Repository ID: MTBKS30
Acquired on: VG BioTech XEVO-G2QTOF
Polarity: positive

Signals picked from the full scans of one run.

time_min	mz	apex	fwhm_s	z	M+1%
6.75	598.729	3.3e2	2	-	-
6.75	109.027	3.1e2	1	-	-
6.75	1140.517	3.5e2	3	-	-
6.75	599.235	5.0e2	2	-	-
6.75	186.982	3.5e2	2	-	-
6.78	90.505	3.9e2	3	-	-
6.78	130.966	3.5e2	2	-	-
6.78	509.186	3.3e2	3	-	-
6.79	158.001	4.0e2	1	-	-
6.81	184.985	3.9e2	6	-	-
6.83	393.242	3.5e2	1	-	-
6.83	509.196	4.6e2	1	-	-
6.84	586.223	5.3e2	1	-	-
6.84	110.018	3.4e2	1	-	-
6.85	130.966	3.8e2	2	-	-
6.85	607.154	4.0e2	2	-	-
6.86	510.183	3.7e2	1	1	34
6.86	169.977	3.6e2	1	-	-
6.86	139.987	3.4e2	2	-	-
6.86	158.000	3.1e2	2	-	-
6.86	566.207	3.5e2	1	1	33
6.86	533.210	4.0e2	1	-	-
6.87	421.236	6.0e2	2	-	-
6.87	184.989	3.8e2	2	-	-
6.89	111.520	4.2e2	1	-	-
6.89	228.194	5.5e2	2	-	-
6.89	158.003	5.1e2	2	-	-
6.89	169.976	3.3e2	2	-	-
6.90	110.019	4.7e2	1	-	-
6.90	534.229	8.1e2	1	-	-
6.91	90.506	3.7e2	1	-	-
6.91	519.204	3.2e2	1	-	-
6.91	449.326	5.3e2	2	-	-
6.91	139.986	4.1e2	3	-	-
6.91	211.171	3.4e2	1	-	-
6.92	535.214	5.0e2	1	-	-
6.92	228.197	4.8e2	1	-	-
6.93	181.124	4.6e2	1	-	-
6.93	228.193	4.7e2	1	-	-
6.94	535.221	4.6e2	1	-	-
6.94	90.506	4.0e2	3	-	-
6.95	158.000	3.2e2	2	-	-
6.95	128.950	3.3e2	1	-	-
6.96	169.975	3.2e2	1	-	-
6.96	149.931	3.1e2	1	-	-
6.97	158.154	3.6e2	3	-	-
6.98	184.985	4.1e2	8	-	-
7.00	223.065	3.6e2	2	-	-
7.01	184.984	3.8e2	1	-	-
7.01	441.296	3.2e2	2	-	-
7.02	223.062	4.1e2	1	-	-
7.03	423.293	3.6e2	1	-	-
7.03	90.504	3.9e2	1	-	-
7.03	158.006	3.9e2	1	-	-
7.03	539.271	7.9e2	1	-	-
7.03	111.521	3.6e2	1	-	-
7.03	183.138	3.2e2	0	-	-
7.04	223.064	3.3e2	1	1	24
7.05	539.266	7.7e2	2	-	-
7.05	158.002	3.8e2	4	-	-
7.05	405.282	4.5e2	2	-	-
7.06	521.260	6.6e2	2	1	23
7.06	423.291	4.7e2	1	-	-
7.06	423.284	4.6e2	1	-	-
7.06	521.254	3.9e2	2	-	-
7.09	90.505	3.7e2	3	-	-
7.09	110.020	4.7e2	1	-	-
7.09	449.334	3.4e2	1	-	-
7.10	111.521	3.7e2	1	-	-
7.11	449.325	5.4e2	2	-	-
7.12	139.987	4.7e2	6	-	-
7.13	184.985	5.5e2	4	-	-
7.14	112.519	3.9e2	0	-	-
7.14	169.975	3.3e2	1	-	-
7.15	139.990	4.4e2	1	-	-
7.23	139.989	4.6e2	3	-	-
7.24	90.505	4.1e2	3	-	-
7.24	111.521	3.9e2	2	-	-
7.25	113.016	3.4e2	1	-	-
7.31	169.976	3.1e2	4	-	-
7.31	113.017	3.0e2	1	-	-
7.32	90.506	4.8e2	1	-	-
7.33	139.991	3.4e2	1	-	-
7.33	184.985	4.7e2	4	-	-
7.36	186.956	3.5e2	1	-	-
7.40	128.950	3.3e2	2	-	-
7.40	112.518	3.7e2	1	-	-
7.41	184.985	5.2e2	2	-	-
7.43	158.001	3.8e2	3	-	-
7.45	111.521	5.3e2	2	-	-
7.45	153.127	3.5e2	1	-	-
7.49	90.506	3.4e2	3	-	-
7.49	449.235	5.2e2	1	1	45
7.50	449.224	3.8e2	3	-	-
7.52	158.961	6.7e2	9	1	10
7.52	153.128	3.1e2	2	-	-
7.53	112.519	4.0e2	1	-	-
7.54	90.506	5.1e2	2	-	-
7.57	153.127	3.8e2	1	-	-
7.57	139.991	3.7e2	1	-	-
